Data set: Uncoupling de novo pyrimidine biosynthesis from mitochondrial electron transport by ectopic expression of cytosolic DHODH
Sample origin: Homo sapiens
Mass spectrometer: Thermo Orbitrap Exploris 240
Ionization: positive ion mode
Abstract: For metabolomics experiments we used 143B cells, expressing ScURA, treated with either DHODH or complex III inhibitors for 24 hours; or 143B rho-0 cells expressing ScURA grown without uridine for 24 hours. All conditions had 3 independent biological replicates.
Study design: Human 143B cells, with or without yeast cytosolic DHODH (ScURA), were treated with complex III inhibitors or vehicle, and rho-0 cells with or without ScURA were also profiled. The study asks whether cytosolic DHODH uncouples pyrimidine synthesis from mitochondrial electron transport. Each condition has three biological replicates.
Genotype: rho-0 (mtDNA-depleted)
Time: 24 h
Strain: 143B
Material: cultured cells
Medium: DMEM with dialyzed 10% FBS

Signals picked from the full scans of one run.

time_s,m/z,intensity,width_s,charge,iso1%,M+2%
879,253.923,6.1e4,7,-,-,-
880,128.957,6.6e5,12,-,-,-
880,673.808,1.5e5,5,-,-,-
880,234.931,1.2e5,14,-,-,-
880,268.893,7.7e4,10,-,-,-
881,304.891,1.7e5,24,-,-,-
881,589.825,1.1e5,6,-,-,-
881,410.882,1.0e5,7,-,-,-
881,704.808,9.8e4,7,-,-,-
881,766.808,7.7e4,8,-,-,-
881,226.936,5.9e4,8,-,-,-
883,608.803,2.9e5,8,-,-,-
883,350.290,1.2e5,7,-,-,-
883,861.782,1.1e5,5,-,-,-
883,87.044,9.2e4,14,-,-,-
883,642.810,5.5e4,10,-,-,-
883,374.866,2.0e5,8,-,-,-
883,652.767,1.6e5,8,-,-,-
883,674.749,1.5e5,7,-,-,-
883,754.786,1.4e5,6,-,-,-
883,746.797,1.2e5,7,-,-,-
883,780.713,8.6e4,5,-,-,-
883,701.804,6.2e4,6,-,-,-
884,502.813,6.2e5,7,-,-,-
884,568.785,4.2e5,9,-,-,-
884,542.857,4.0e5,9,-,-,-
884,586.821,3.9e5,7,-,-,-
884,564.839,3.8e5,8,-,-,-
884,648.822,3.2e5,8,-,-,-
884,608.778,2.4e5,9,-,-,-
884,630.785,2.3e5,8,-,-,-
884,732.804,2.2e5,8,-,-,-
884,816.786,1.4e5,8,-,-,-
884,626.840,1.4e5,7,-,-,-
884,693.817,1.2e5,7,-,-,-
884,788.790,1.1e5,5,-,-,-
884,724.817,9.8e4,6,-,-,-
884,743.794,7.3e4,5,-,-,-
884,776.768,6.4e4,6,-,-,-
884,798.750,6.1e4,5,-,-,-
884,186.944,5.3e4,4,-,-,-
885,418.856,8.0e5,8,1,5,-
885,440.838,7.5e5,8,-,-,-
885,268.902,6.7e5,8,-,-,-
885,502.839,5.1e5,8,-,-,-
885,524.821,4.9e5,7,-,-,-
885,312.892,3.6e5,11,-,-,-
885,670.803,3.1e5,7,-,-,-
885,546.803,2.7e5,7,-,-,-
885,692.785,2.7e5,8,-,-,-
885,436.841,2.2e5,6,-,-,-
885,330.877,2.1e5,10,-,-,-
885,714.768,1.6e5,6,-,-,-
885,710.822,1.3e5,8,-,-,-
885,736.750,1.2e5,6,-,-,-
885,838.768,8.9e4,6,-,-,-
885,785.786,6.4e4,6,-,-,-
885,226.911,5.6e4,7,-,-,-
885,73.028,5.5e4,47,-,-,-
886,224.912,8.0e5,8,-,-,-
886,480.857,3.7e5,9,-,-,-
886,396.874,2.9e5,8,-,-,-
886,336.872,1.4e5,7,-,-,-
886,342.847,1.1e5,8,-,-,-
886,708.759,1.1e5,6,-,-,-
886,228.910,7.1e4,11,-,-,-
886,228.007,6.7e4,10,-,-,-
887,584.759,2.0e5,7,-,-,-
887,496.831,2.0e5,9,-,-,-
887,540.795,1.9e5,6,-,-,-
887,664.795,1.9e5,7,-,-,-
887,602.795,1.6e5,7,-,-,-
887,646.759,1.1e5,6,-,-,-
887,730.742,1.0e5,7,-,-,-
887,562.777,1.0e5,7,-,-,-
887,770.760,9.0e4,7,-,-,-
887,624.751,8.6e4,7,-,-,-
887,408.819,7.5e4,8,-,-,-
887,386.837,6.7e4,6,-,-,-
887,690.723,6.4e4,4,-,-,-
887,346.851,5.5e4,8,-,-,-
888,412.823,7.0e5,8,-,-,-
888,478.794,4.5e5,7,-,-,-
888,456.812,2.7e5,8,-,-,-
888,518.813,2.4e5,7,-,-,-
888,518.787,2.3e5,7,-,-,-
888,580.813,1.9e5,6,-,-,-
888,624.777,1.7e5,6,-,-,-
888,686.778,1.6e5,6,-,-,-
888,748.778,1.0e5,8,-,-,-
888,414.820,9.6e4,8,-,-,-
888,668.741,9.5e4,7,-,-,-
888,480.792,6.4e4,6,-,-,-
888,832.760,6.3e4,5,-,-,-
888,662.733,6.3e4,7,-,-,-
888,452.815,6.2e4,7,-,-,-
888,426.856,5.1e4,7,-,-,-
889,176.875,1.0e6,3,-,-,-
889,350.848,6.3e5,9,1,5,14
889,434.830,3.0e5,8,-,-,-
